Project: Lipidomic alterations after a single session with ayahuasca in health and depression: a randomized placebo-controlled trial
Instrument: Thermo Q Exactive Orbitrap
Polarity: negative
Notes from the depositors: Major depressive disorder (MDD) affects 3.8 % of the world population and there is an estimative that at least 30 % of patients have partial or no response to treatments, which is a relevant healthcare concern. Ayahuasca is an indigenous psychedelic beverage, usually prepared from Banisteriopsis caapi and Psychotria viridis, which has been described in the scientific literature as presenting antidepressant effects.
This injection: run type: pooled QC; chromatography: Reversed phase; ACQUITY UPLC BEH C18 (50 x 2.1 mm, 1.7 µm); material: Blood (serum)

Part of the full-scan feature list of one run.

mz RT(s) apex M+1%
153.0920 340 6.7e4 -
319.0338 341 7.7e4 -
428.9149 341 7.4e4 -
142.9097 342 7.5e4 -
123.0563 342 7.1e4 -
331.1764 342 7.9e4 -
227.0926 342 7.4e4 -
385.9704 343 1.1e5 -
157.0354 343 8.4e4 -
173.0454 343 6.9e4 -
122.0248 343 6.5e4 -
375.2935 344 9.6e4 -
140.9862 344 8.8e4 -
465.2797 344 8.6e4 -
332.8838 344 6.6e4 -
141.0112 344 2.6e5 -
423.3842 344 1.0e5 -
415.3066 344 9.9e4 -
183.0046 344 7.2e4 -
172.1060 344 6.7e4 -
276.9314 345 1.1e5 -
431.2290 346 7.1e4 -
217.1083 346 6.7e4 -
301.1658 347 8.4e4 -
169.0170 347 7.3e4 -
206.9803 347 7.0e4 -
689.5576 348 1.4e5 -
371.1706 348 6.4e4 -
469.3111 349 9.2e4 -
345.1554 349 6.8e4 -
217.0134 350 3.0e5 -
447.2707 350 1.1e5 -
523.2564 350 1.1e5 -
300.2625 350 9.9e4 -
139.0231 350 8.1e4 -
376.8911 350 6.7e4 -
197.9631 350 1.6e5 -
469.8852 350 1.2e5 -
157.9942 350 7.5e4 -
333.1557 350 7.3e4 -
425.2756 350 6.7e4 -
406.9363 350 6.4e4 -
421.2990 351 1.1e5 -
141.0111 352 2.2e5 -
231.0872 352 6.8e4 -
229.1443 353 8.3e4 -
140.9733 353 9.7e4 -
141.0627 354 1.2e5 -
149.0607 354 9.7e4 -
364.9282 354 8.6e4 -
173.0454 354 6.6e4 -
371.2074 354 6.4e4 -
148.9701 355 2.4e5 -
125.0431 355 8.0e4 -
113.0245 355 7.2e4 -
541.3229 355 6.9e4 -
211.0977 355 6.7e4 -
161.0455 356 7.3e4 -
327.2540 356 6.4e4 -
140.9721 356 1.2e5 -
344.9989 356 1.0e5 -
490.8730 356 9.4e4 -
146.9185 356 6.9e4 -
217.0172 357 1.3e5 -
141.0243 357 1.2e5 -
406.9363 357 7.1e4 -
401.2180 357 7.0e4 -
215.1652 357 6.8e4 -
136.0165 357 6.7e4 -
216.9190 358 1.2e5 -
255.1238 358 7.1e4 -
217.0117 358 2.2e5 -
415.3067 358 1.5e5 -
127.9965 358 6.8e4 -
137.0608 358 6.4e4 -
153.0921 359 6.7e4 -
141.0111 360 2.7e5 -
442.8665 360 9.3e4 -
619.3003 361 7.0e4 -
517.0028 361 8.3e4 -
538.9986 362 1.7e5 -
285.2073 362 7.8e4 -
139.0765 362 7.1e4 -
253.1444 362 6.8e4 -
274.9621 363 9.4e4 -
415.2334 363 7.4e4 -
403.1970 363 7.2e4 -
172.1060 364 8.0e4 -
197.0203 364 6.9e4 -
845.6100 364 6.8e4 -
597.2174 365 8.2e4 -
127.0764 365 7.3e4 -
217.0133 366 3.0e5 -
309.2800 366 2.2e5 -
480.3091 366 1.6e5 -
333.1554 366 7.9e4 -
225.1495 366 7.6e4 -
290.9059 366 7.0e4 -
241.1808 367 1.1e5 -
257.2395 367 9.6e4 -
218.9633 367 9.1e4 -
161.0455 367 7.2e4 -
413.2205 367 6.7e4 -
470.2604 368 9.3e4 -
418.9130 368 6.9e4 -
146.9602 369 1.1e5 -
318.0368 369 1.0e5 -
391.3154 369 9.7e4 -
113.0608 369 7.9e4 -
293.9454 369 7.7e4 -
116.0798 369 7.0e4 -
375.1661 370 9.0e4 -
139.0230 370 8.4e4 -
118.0411 370 8.3e4 -
428.9149 370 6.7e4 -
146.9598 372 1.2e5 -
117.0558 372 8.9e4 -
227.0923 372 8.1e4 -
213.1135 372 6.6e4 -
287.1502 372 6.6e4 -
217.0893 372 1.4e5 -
604.3620 372 1.3e5 42
465.2798 372 1.1e5 -
301.1296 372 7.2e4 -
183.0331 372 6.7e4 -
407.2817 372 6.6e4 -
218.0426 372 6.5e4 -
111.0200 373 8.5e4 -
343.1759 373 7.8e4 -
209.0672 373 7.4e4 -
122.0248 373 7.1e4 -
217.0178 374 1.3e5 -
183.0047 374 9.2e4 -
213.0770 374 8.2e4 -
142.9097 374 7.1e4 -
347.8782 374 7.0e4 -
253.1444 374 6.7e4 -
216.9153 375 1.0e5 -
401.2182 375 9.8e4 -
140.9863 375 9.3e4 -
407.2651 375 8.2e4 -
223.7981 375 7.5e4 -
197.1183 375 6.5e4 -
303.1449 375 6.4e4 -
113.0244 375 6.4e4 -
186.1136 376 8.8e4 -
216.9889 377 1.3e5 -
378.9849 377 1.0e5 -
255.9605 377 8.0e4 -
387.2030 377 7.1e4 -
171.0663 377 6.9e4 -
591.2796 378 6.8e4 -
445.2435 378 6.6e4 -
146.9597 378 1.1e5 -
355.9778 379 3.8e5 -
141.0625 379 9.9e4 -
139.0230 379 9.4e4 -
541.3231 379 8.6e4 -
492.2466 379 7.0e4 -
378.0580 379 6.4e4 -
403.3064 380 2.2e5 35
408.8697 380 8.7e4 -
188.8976 381 1.7e5 -
636.3492 381 6.8e4 -
167.0714 381 6.6e4 -
140.9128 381 1.1e5 -
415.2336 381 8.9e4 -
298.1564 381 8.4e4 -
389.1817 381 6.7e4 -
189.0074 382 7.2e4 -
194.9400 382 6.4e4 -
393.9046 383 1.0e5 -
113.0609 384 8.2e4 -
457.9982 384 7.8e4 -
423.3843 384 1.1e5 -
465.3348 384 8.9e4 -
213.1134 384 6.7e4 -
316.9250 384 6.6e4 -
211.9313 384 6.5e4 -
465.2798 385 1.2e5 -
146.9708 385 1.1e5 -
522.2387 385 8.5e4 -
301.1294 385 6.4e4 -
233.9786 386 1.0e5 -
246.9942 386 8.8e4 -
149.0607 386 7.9e4 -
216.9851 386 7.4e4 -
234.9288 386 6.9e4 -
343.1761 386 6.7e4 -
183.0330 386 6.6e4 -
508.3567 386 6.4e4 -
216.9193 386 1.4e5 -
371.1705 386 7.9e4 -
406.9363 386 7.1e4 -
141.0113 387 2.3e5 -
146.9599 387 1.2e5 -
356.9769 387 8.7e4 -
229.1080 387 6.9e4 -
305.1606 387 6.7e4 -
369.3010 388 8.9e4 -
